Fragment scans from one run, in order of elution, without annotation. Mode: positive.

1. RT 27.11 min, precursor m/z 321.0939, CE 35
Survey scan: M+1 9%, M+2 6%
• [145.0629,6]
• [147.0201,11]
• [159.1431,12]
• [169.0210,13]
• [178.9268,5]
• [190.9606,17]
• [201.1743,12]
• [203.1967,13]
• [215.1157,64]
• [225.1562,8]
• [231.1660,17]
• [242.8829,53]
• [247.0801,15]
• [261.1924,51]
• [262.9676,37]
• [270.1443,17]
• [275.1053,54]
• [278.8954,10]
• [279.7050,4]
• [285.1693,52]
• [292.7142,13]
• [303.1119,100]

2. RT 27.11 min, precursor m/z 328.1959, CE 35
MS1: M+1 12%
• [103.0857,5]
• [121.0229,100]
• [157.0356,6]
• [158.1319,3]
• [165.9756,4]
• [240.2898,2]
• [310.2526,7]

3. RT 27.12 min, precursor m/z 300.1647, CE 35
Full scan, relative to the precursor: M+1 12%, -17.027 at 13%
• [102.9814,4]
• [121.0014,100]
• [281.1811,3]
• [281.9155,5]
• [282.7755,45]

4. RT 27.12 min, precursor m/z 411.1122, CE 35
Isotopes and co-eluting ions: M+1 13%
• [126.9356,5]
• [144.9237,3]
• [215.2074,3]
• [230.9939,26]
• [248.9409,29]
• [261.0277,8]
• [263.2669,6]
• [277.1153,9]
• [299.1581,6]
• [307.1146,5]
• [309.0681,3]
• [321.1347,12]
• [338.8867,3]
• [349.2185,7]
• [350.8719,11]
• [356.8352,5]
• [366.1927,5]
• [367.1835,5]
• [375.0040,16]
• [382.8785,3]
• [389.4017,3]
• [393.2338,100]

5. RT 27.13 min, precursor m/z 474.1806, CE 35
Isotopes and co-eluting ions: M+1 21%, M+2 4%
• [230.9961,7]
• [248.8148,9]
• [357.0598,2]
• [374.3167,5]
• [375.0341,13]
• [392.3926,7]
• [393.0771,40]
• [410.7804,100]
• [455.2502,2]

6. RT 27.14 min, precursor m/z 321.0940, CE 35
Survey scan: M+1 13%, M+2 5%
• [152.9125,10]
• [157.1052,17]
• [159.1046,13]
• [210.1451,20]
• [212.9840,10]
• [215.0484,25]
• [223.0497,11]
• [230.8765,25]
• [245.1435,11]
• [257.1808,21]
• [261.2722,13]
• [263.1185,11]
• [272.8518,12]
• [275.0954,37]
• [279.1443,11]
• [285.0047,44]
• [293.3061,10]
• [301.1499,12]
• [301.8716,38]
• [303.1251,100]
• [312.2794,23]
• [314.6637,37]

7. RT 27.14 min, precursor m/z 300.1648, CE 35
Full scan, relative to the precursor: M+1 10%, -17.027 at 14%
• [103.0133,4]
• [121.0249,100]
• [281.2106,3]
• [281.8400,3]
• [282.7650,47]

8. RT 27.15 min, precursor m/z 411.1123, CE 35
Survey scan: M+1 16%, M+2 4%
• [127.0380,2]
• [212.9868,2]
• [215.1541,3]
• [231.0160,14]
• [248.3100,3]
• [249.0044,15]
• [260.9332,4]
• [263.0812,4]
• [276.9507,3]
• [309.0580,2]
• [320.7294,2]
• [349.2419,5]
• [356.8769,4]
• [366.9309,4]
• [375.0584,10]
• [392.9252,100]
• [402.2936,2]

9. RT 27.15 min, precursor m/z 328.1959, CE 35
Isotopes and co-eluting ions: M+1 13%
• [102.9546,8]
• [121.0139,100]
• [166.1656,2]
• [239.1748,2]
• [239.9915,2]
• [282.2154,5]
• [282.9631,5]
• [310.2637,3]

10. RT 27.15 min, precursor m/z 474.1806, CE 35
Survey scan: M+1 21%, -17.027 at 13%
• [230.9258,9]
• [249.0027,7]
• [374.2940,3]
• [375.0554,12]
• [392.8930,47]
• [410.8155,100]

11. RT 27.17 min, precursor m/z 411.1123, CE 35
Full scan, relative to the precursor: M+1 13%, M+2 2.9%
• [127.0955,3]
• [231.0733,20]
• [249.0613,13]
• [261.1086,3]
• [263.2037,2]
• [277.2277,2]
• [280.9296,2]
• [295.1049,2]
• [308.8104,2]
• [320.9272,4]
• [351.1814,2]
• [357.1553,4]
• [364.9619,3]
• [375.0050,15]
• [392.9337,100]

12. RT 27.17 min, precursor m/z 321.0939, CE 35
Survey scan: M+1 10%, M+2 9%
• [140.9489,7]
• [159.0164,83]
• [207.0507,13]
• [215.0488,15]
• [219.2432,9]
• [224.8878,10]
• [227.1751,11]
• [231.2931,16]
• [242.9652,18]
• [243.8528,7]
• [244.9153,19]
• [250.9745,9]
• [261.1133,21]
• [273.0201,11]
• [275.1588,22]
• [277.0214,22]
• [293.1775,21]
• [294.0929,15]
• [299.9280,20]
• [301.6854,36]
• [303.0894,100]
• [311.9255,13]

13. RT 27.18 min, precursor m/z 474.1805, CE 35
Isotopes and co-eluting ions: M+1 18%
• [231.1080,7]
• [248.8918,8]
• [374.1953,3]
• [374.9130,15]
• [392.3333,5]
• [392.9439,42]
• [410.7791,100]

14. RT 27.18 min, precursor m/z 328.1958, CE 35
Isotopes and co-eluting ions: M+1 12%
• [102.9559,10]
• [120.9910,100]
• [166.0684,2]
• [239.1606,3]
• [310.3845,8]

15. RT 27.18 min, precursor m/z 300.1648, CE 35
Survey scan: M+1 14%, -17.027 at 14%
• [103.0165,4]
• [121.0177,100]
• [281.2261,7]
• [282.7047,54]

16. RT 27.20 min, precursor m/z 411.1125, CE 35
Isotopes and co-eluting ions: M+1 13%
• [126.9174,5]
• [212.9989,3]
• [215.1509,3]
• [231.0880,21]
• [248.3026,4]
• [249.0441,9]
• [263.0006,3]
• [308.8955,4]
• [321.0247,4]
• [346.9315,2]
• [356.9729,4]
• [365.1350,2]
• [375.1659,11]
• [392.9258,100]
• [393.7314,2]

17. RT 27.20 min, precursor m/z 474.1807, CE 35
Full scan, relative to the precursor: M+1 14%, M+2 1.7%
• [213.1066,2]
• [230.9116,10]
• [249.0295,10]
• [357.1997,2]
• [374.3563,4]
• [375.0297,17]
• [392.3894,9]
• [392.9953,53]
• [410.2608,26]
• [410.8887,100]

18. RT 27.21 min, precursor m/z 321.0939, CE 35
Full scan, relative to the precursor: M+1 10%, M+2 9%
• [140.9797,12]
• [149.0880,11]
• [159.0580,26]
• [168.9240,6]
• [215.2203,21]
• [219.1978,12]
• [223.0858,6]
• [231.2415,5]
• [233.1125,9]
• [248.1446,8]
• [261.1268,20]
• [263.3232,5]
• [265.1667,5]
• [269.9985,5]
• [275.0508,11]
• [277.2446,21]
• [278.3477,6]
• [285.1650,6]
• [291.1622,24]
• [293.0962,6]
• [303.1895,100]
• [311.9435,44]

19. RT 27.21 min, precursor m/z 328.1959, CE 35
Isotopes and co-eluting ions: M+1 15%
• [103.0562,5]
• [121.0378,100]
• [282.2581,2]
• [282.9113,3]
• [310.2549,6]

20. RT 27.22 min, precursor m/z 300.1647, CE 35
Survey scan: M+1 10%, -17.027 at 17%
• [88.9835,2]
• [102.9569,4]
• [121.0208,100]

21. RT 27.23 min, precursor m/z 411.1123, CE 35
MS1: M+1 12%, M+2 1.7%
• [126.9523,5]
• [144.8781,2]
• [213.1756,3]
• [215.0687,4]
• [231.0510,24]
• [248.8864,17]
• [263.0722,2]
• [271.0184,2]
• [277.0215,3]
• [295.1451,3]
• [307.1879,2]
• [313.1644,2]
• [320.7904,3]
• [351.1576,2]
• [357.1543,2]
• [374.9588,14]
• [392.4480,19]
• [393.1319,100]

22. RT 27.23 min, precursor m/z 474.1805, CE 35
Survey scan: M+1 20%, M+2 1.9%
• [231.0208,8]
• [248.8926,8]
• [356.9482,2]
• [374.3527,3]
• [375.0836,13]
• [393.1303,31]
• [410.8008,100]
• [456.5550,2]

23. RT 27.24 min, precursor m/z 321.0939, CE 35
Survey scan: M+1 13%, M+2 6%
• [149.0221,12]
• [158.9336,70]
• [172.9439,6]
• [186.8827,13]
• [201.0840,15]
• [214.9410,18]
• [218.8627,21]
• [227.2755,6]
• [231.0258,12]
• [244.9938,19]
• [259.1304,20]
• [260.9431,22]
• [263.0837,10]
• [263.9729,6]
• [267.1304,6]
• [275.0270,48]
• [277.3123,15]
• [285.1601,7]
• [291.1333,7]
• [303.1528,100]
• [307.3534,8]
• [309.3230,11]

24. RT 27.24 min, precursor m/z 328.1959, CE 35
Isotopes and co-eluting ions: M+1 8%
• [103.0171,6]
• [120.9697,100]
• [165.9275,3]
• [310.2805,13]

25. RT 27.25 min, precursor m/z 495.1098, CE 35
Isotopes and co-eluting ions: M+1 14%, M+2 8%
• [409.2453,4]
• [451.1993,100]
• [477.3129,5]

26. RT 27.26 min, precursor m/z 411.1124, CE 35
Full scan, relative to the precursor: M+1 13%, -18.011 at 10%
• [127.0596,4]
• [213.1005,3]
• [215.2367,2]
• [230.9572,25]
• [248.9830,12]
• [261.0416,2]
• [263.0927,3]
• [307.3026,2]
• [321.1323,3]
• [349.1613,3]
• [357.0371,3]
• [374.9278,10]
• [392.9536,100]
• [401.7656,3]

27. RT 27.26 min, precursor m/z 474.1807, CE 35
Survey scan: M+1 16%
• [230.9007,9]
• [248.9763,8]
• [357.0765,4]
• [374.2880,3]
• [374.9474,17]
• [392.2219,6]
• [393.0425,49]
• [410.1769,17]
• [410.8835,100]

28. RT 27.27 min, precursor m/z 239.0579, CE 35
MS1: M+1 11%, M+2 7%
• [101.0278,6]
• [132.9816,5]
• [221.0010,100]

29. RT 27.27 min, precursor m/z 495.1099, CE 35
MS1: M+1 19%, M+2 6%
• [409.2665,2]
• [451.1497,100]
• [477.2922,3]

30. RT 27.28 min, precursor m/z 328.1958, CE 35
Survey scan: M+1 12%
• [103.0671,8]
• [120.9740,100]
• [166.0886,4]
• [239.1446,2]
• [309.3230,4]
• [310.3035,13]

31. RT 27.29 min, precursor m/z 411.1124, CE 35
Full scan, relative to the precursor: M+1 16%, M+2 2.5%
• [126.9859,3]
• [215.1703,4]
• [230.9742,20]
• [249.0036,14]
• [277.0663,3]
• [356.9916,3]
• [364.9053,3]
• [375.0695,13]
• [392.9348,100]

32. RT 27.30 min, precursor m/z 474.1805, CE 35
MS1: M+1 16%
• [213.0464,2]
• [230.8892,11]
• [248.9903,6]
• [357.1484,3]
• [374.9084,19]
• [392.3020,8]
• [392.9278,50]
• [410.2774,21]
• [410.9195,100]

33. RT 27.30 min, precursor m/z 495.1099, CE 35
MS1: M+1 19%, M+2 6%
• [409.2201,3]
• [451.1505,100]
• [476.6966,3]

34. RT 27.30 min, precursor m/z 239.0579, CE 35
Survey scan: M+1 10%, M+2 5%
• [100.9759,6]
• [133.0083,5]
• [221.0138,100]

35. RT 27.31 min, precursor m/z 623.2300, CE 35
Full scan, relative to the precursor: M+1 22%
• [231.0124,47]
• [310.2557,10]
• [311.3568,6]
• [338.8066,8]
• [357.2277,18]
• [375.0192,32]
• [393.0266,100]
• [411.1638,32]
• [446.2645,6]
• [455.0547,8]
• [460.8041,7]
• [482.2359,9]
• [488.3101,7]
• [500.5447,12]
• [504.0175,10]
• [525.0620,9]
• [575.3491,11]
• [577.3495,13]
• [582.6752,13]
• [600.1878,11]
• [604.5435,35]
• [605.4520,20]

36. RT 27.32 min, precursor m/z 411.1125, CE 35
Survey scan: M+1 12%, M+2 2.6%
• [127.0202,4]
• [213.0097,3]
• [215.0951,5]
• [231.0008,30]
• [248.8848,19]
• [263.1374,2]
• [293.1740,3]
• [300.1293,2]
• [307.0308,4]
• [347.1792,2]
• [357.0595,4]
• [365.1211,2]
• [367.0928,3]
• [374.3115,2]
• [375.0774,14]
• [392.4301,21]
• [393.0410,100]

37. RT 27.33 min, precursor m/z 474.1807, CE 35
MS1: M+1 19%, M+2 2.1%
• [231.0080,8]
• [248.8568,8]
• [374.8254,15]
• [392.4177,6]
• [393.0989,43]
• [410.8037,100]

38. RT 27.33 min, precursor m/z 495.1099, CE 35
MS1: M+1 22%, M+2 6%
• [409.1820,3]
• [451.1538,100]
• [477.0858,5]

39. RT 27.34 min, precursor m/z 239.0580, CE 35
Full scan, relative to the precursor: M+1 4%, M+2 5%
• [101.0260,6]
• [132.9655,5]
• [221.0048,100]

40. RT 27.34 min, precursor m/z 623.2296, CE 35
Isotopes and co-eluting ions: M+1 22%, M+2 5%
• [213.1319,12]
• [231.1334,34]
• [248.9776,36]
• [357.1454,42]
• [374.8130,66]
• [375.4392,15]
• [393.0047,100]
• [410.8386,70]
• [421.2416,15]
• [425.0057,12]
• [457.1789,12]
• [461.1740,15]
• [473.7033,11]
• [481.3647,15]
• [482.2204,39]
• [505.0120,19]
• [509.6733,12]
• [533.3138,14]
• [546.3981,17]
• [577.1917,35]
• [587.1049,14]
• [613.8104,14]

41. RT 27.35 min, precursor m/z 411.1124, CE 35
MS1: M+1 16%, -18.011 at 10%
• [127.0433,3]
• [213.0919,2]
• [215.1603,5]
• [230.9549,22]
• [248.9291,16]
• [307.1063,2]
• [338.9172,2]
• [349.1225,2]
• [356.9261,4]
• [374.9908,18]
• [392.9135,100]

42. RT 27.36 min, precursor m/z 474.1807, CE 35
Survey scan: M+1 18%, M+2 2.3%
• [212.9841,3]
• [231.0217,9]
• [249.0584,7]
• [357.1026,2]
• [374.8746,19]
• [392.1712,5]
• [392.9379,51]
• [410.2366,14]
• [410.8576,100]

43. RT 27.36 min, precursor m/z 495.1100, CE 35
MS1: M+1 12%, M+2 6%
• [451.2285,100]
• [477.1980,3]

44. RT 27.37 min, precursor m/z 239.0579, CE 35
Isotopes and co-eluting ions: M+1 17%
• [100.9692,5]
• [132.9344,5]
• [221.0028,100]

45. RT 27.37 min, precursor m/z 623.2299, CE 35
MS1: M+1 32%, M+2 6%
• [213.1293,13]
• [231.0737,55]
• [248.9658,27]
• [338.0431,9]
• [356.9666,11]
• [375.1253,18]
• [391.1682,9]
• [392.8537,100]
• [395.3131,10]
• [410.2753,26]
• [411.0051,80]
• [412.2401,12]
• [457.1705,15]
• [463.7240,13]
• [482.1357,14]
• [492.9528,12]
• [525.0564,9]
• [539.9448,9]
• [547.3278,10]
• [577.0269,33]
• [600.2122,11]
• [605.1099,41]

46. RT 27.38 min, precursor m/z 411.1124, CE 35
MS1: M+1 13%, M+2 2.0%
• [126.9947,3]
• [212.9493,5]
• [215.1621,4]
• [230.9103,23]
• [248.0739,3]
• [249.0021,10]
• [263.0856,3]
• [270.9480,3]
• [292.2521,2]
• [295.0528,3]
• [311.1359,2]
• [313.3203,4]
• [357.0912,3]
• [374.9753,13]
• [392.3882,17]
• [393.0966,100]

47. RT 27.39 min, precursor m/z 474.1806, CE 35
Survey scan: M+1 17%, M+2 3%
• [230.9977,8]
• [248.9030,6]
• [357.1617,2]
• [374.8282,16]
• [392.4007,7]
• [393.0863,41]
• [410.8239,100]

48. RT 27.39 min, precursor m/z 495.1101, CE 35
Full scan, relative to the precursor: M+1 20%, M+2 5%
• [409.2065,3]
• [451.2736,100]
• [477.1855,4]

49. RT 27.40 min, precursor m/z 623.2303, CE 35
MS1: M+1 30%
• [213.0035,21]
• [231.0119,30]
• [238.9173,8]
• [248.7825,31]
• [277.1791,7]
• [374.8854,43]
• [392.9131,100]
• [410.9569,43]
• [443.1757,12]
• [461.0688,10]
• [476.1619,38]
• [491.1868,17]
• [493.5905,12]
• [504.9809,15]
• [533.3885,11]
• [547.3933,15]
• [551.9399,35]
• [577.2163,23]
• [579.1703,9]
• [604.5250,10]
• [605.5226,27]
• [608.3593,8]

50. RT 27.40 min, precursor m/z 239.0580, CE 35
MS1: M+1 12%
• [101.0246,6]
• [133.0096,5]
• [221.0291,100]

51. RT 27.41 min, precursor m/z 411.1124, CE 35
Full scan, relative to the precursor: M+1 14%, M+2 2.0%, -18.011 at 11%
• [126.9907,4]
• [215.0378,6]
• [230.8877,18]
• [248.9376,16]
• [263.0801,4]
• [292.0505,2]
• [311.0514,3]
• [313.1205,3]
• [357.0896,3]
• [374.9400,14]
• [392.8962,100]

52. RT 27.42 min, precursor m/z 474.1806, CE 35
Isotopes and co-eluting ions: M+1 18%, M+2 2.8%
• [230.9232,8]
• [248.9105,7]
• [356.9882,2]
• [374.2995,4]
• [375.0440,11]
• [392.3858,7]
• [393.0833,40]
• [410.7863,100]

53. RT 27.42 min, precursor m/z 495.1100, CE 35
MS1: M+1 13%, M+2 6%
• [309.1276,3]
• [409.2339,3]
• [451.1862,100]
• [476.2878,2]
• [477.2814,4]

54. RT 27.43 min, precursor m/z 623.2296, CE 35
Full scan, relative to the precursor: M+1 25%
• [212.8689,41]
• [231.1797,24]
• [249.0605,20]
• [375.0967,42]
• [387.2656,12]
• [393.0396,100]
• [395.4172,10]
• [410.1989,30]
• [410.9615,64]
• [417.4841,15]
• [476.2703,20]
• [481.1316,11]
• [505.3057,18]
• [547.1606,28]
• [561.1846,10]
• [577.3727,45]
• [591.2974,11]
• [604.5935,27]
• [605.4206,33]
• [611.8721,14]
• [612.4883,18]
• [613.5562,15]

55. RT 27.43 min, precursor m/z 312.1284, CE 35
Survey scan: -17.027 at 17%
• [231.1006,3]
• [248.8960,100]
• [266.0613,2]
• [293.9695,3]
• [294.7216,21]

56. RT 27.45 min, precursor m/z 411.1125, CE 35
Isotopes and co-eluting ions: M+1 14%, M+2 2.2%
• [127.0061,5]
• [215.1818,6]
• [230.9872,21]
• [248.8905,18]
• [261.0532,3]
• [263.0882,8]
• [281.1916,2]
• [292.2000,4]
• [293.1666,3]
• [307.1563,4]
• [313.2815,4]
• [348.9578,2]
• [351.2030,4]
• [356.9240,6]
• [375.2160,10]
• [392.9053,100]

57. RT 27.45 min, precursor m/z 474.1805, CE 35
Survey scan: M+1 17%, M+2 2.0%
• [213.0452,3]
• [230.9624,8]
• [248.9036,9]
• [357.0941,2]
• [374.3908,5]
• [375.0934,15]
• [392.4706,13]
• [393.1020,43]
• [410.2801,20]
• [410.9201,100]
• [455.2522,2]

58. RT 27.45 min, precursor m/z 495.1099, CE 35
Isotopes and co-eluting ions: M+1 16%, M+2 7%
• [309.1239,2]
• [409.1708,5]
• [451.2618,100]
• [477.1569,5]

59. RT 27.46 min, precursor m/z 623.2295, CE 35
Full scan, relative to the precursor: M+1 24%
• [228.9578,18]
• [231.1227,66]
• [329.0807,17]
• [375.0477,53]
• [392.4512,41]
• [393.1368,85]
• [410.7485,100]
• [417.2858,23]
• [446.2664,24]
• [476.3189,30]
• [505.2243,17]
• [512.3783,17]
• [514.9788,17]
• [529.1042,17]
• [533.3571,20]
• [546.5391,17]
• [547.2458,72]
• [572.0598,18]
• [577.0759,19]
• [579.3065,41]
• [613.4798,18]
• [614.6286,26]

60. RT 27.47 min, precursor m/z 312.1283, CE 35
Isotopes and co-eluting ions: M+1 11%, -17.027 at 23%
• [231.0926,4]
• [248.9014,100]
• [266.0750,2]

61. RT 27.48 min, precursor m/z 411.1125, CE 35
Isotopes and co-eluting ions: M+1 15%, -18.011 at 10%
• [126.9020,3]
• [212.8344,3]
• [215.1227,9]
• [231.0781,23]
• [249.1556,17]
• [261.0226,2]
• [263.2284,14]
• [271.1535,2]
• [276.9402,2]
• [292.1946,3]
• [293.2168,6]
• [300.0744,3]
• [309.0698,2]
• [313.1460,5]
• [325.0605,4]
• [357.1847,6]
• [365.0672,3]
• [375.2608,10]
• [392.3290,12]
• [392.9609,100]

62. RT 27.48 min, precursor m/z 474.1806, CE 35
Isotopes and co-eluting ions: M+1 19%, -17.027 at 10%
• [213.0342,2]
• [231.0254,9]
• [248.9054,7]
• [374.3217,4]
• [374.9451,12]
• [392.9471,45]
• [410.8485,100]
• [455.2635,2]
• [456.4066,2]

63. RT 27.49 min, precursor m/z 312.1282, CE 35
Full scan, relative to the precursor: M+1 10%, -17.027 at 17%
• [231.0562,4]
• [248.8813,100]
• [293.8972,5]
• [294.8438,19]

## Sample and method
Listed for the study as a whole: Petroselinum crispum, blank sample
Instrument: LTQ-FT (Thermo Fisher Scientific)
This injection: cultivar: Paramount; organism: Petroselinum crispum; tissue: shoot
Study: LC-MS analysis of parsley
Repository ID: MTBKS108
